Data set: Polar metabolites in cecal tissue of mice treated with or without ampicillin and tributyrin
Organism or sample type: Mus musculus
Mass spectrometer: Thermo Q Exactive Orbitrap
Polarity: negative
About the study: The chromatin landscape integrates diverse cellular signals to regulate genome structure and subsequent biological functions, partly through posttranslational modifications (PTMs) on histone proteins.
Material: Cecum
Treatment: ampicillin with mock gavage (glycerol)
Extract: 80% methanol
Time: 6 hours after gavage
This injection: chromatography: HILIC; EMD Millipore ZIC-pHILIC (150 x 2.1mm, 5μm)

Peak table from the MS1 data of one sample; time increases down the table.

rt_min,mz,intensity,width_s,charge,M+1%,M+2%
7.71,146.036,4.6e4,8,-,-,-
7.71,160.052,4.6e4,10,-,-,-
7.71,167.058,4.0e4,27,-,-,-
7.71,191.057,3.9e4,12,-,-,-
7.71,158.072,3.7e4,8,-,-,-
7.71,139.051,3.7e4,19,-,-,-
7.71,123.020,3.5e4,27,-,-,-
7.72,482.255,5.8e4,48,1,22,-
7.75,60.978,1.4e5,6,-,-,-
7.75,67.030,5.0e4,10,-,-,-
7.75,103.999,4.2e4,50,-,-,-
7.75,119.025,3.8e4,12,-,-,-
7.75,468.239,3.4e4,35,2,60,-
7.78,135.066,8.4e4,12,-,-,-
7.78,60.931,4.8e4,12,-,-,-
7.78,142.051,3.5e4,39,-,-,-
7.81,115.040,2.8e5,21,-,-,-
7.81,61.008,1.6e5,21,-,-,-
7.81,164.058,6.4e4,15,-,-,-
7.84,173.009,1.2e5,160,-,-,-
7.84,181.072,1.1e5,17,-,-,-
7.84,159.030,5.1e4,17,-,-,-
7.84,138.056,5.1e4,21,-,-,-
7.84,60.962,3.6e4,25,-,-,-
7.88,114.936,8.1e4,8,-,-,-
7.88,596.277,5.8e4,33,-,-,-
7.88,464.171,4.1e4,14,1,20,-
7.91,102.056,3.0e5,123,-,-,-
7.91,115.040,2.9e5,15,-,-,-
7.91,56.996,6.5e4,241,-,-,-
7.91,130.051,3.8e4,114,-,-,-
7.91,573.274,3.9e4,33,2,64,-
7.91,615.220,3.9e4,19,-,-,-
7.94,121.030,1.3e5,25,-,-,-
7.94,110.958,1.0e5,19,-,-,-
7.94,245.060,9.7e4,17,-,-,-
7.94,207.087,5.4e4,17,-,-,-
7.94,97.030,4.1e4,60,-,-,-
7.94,112.972,4.0e4,25,-,-,-
7.97,114.936,1.1e5,6,-,-,-
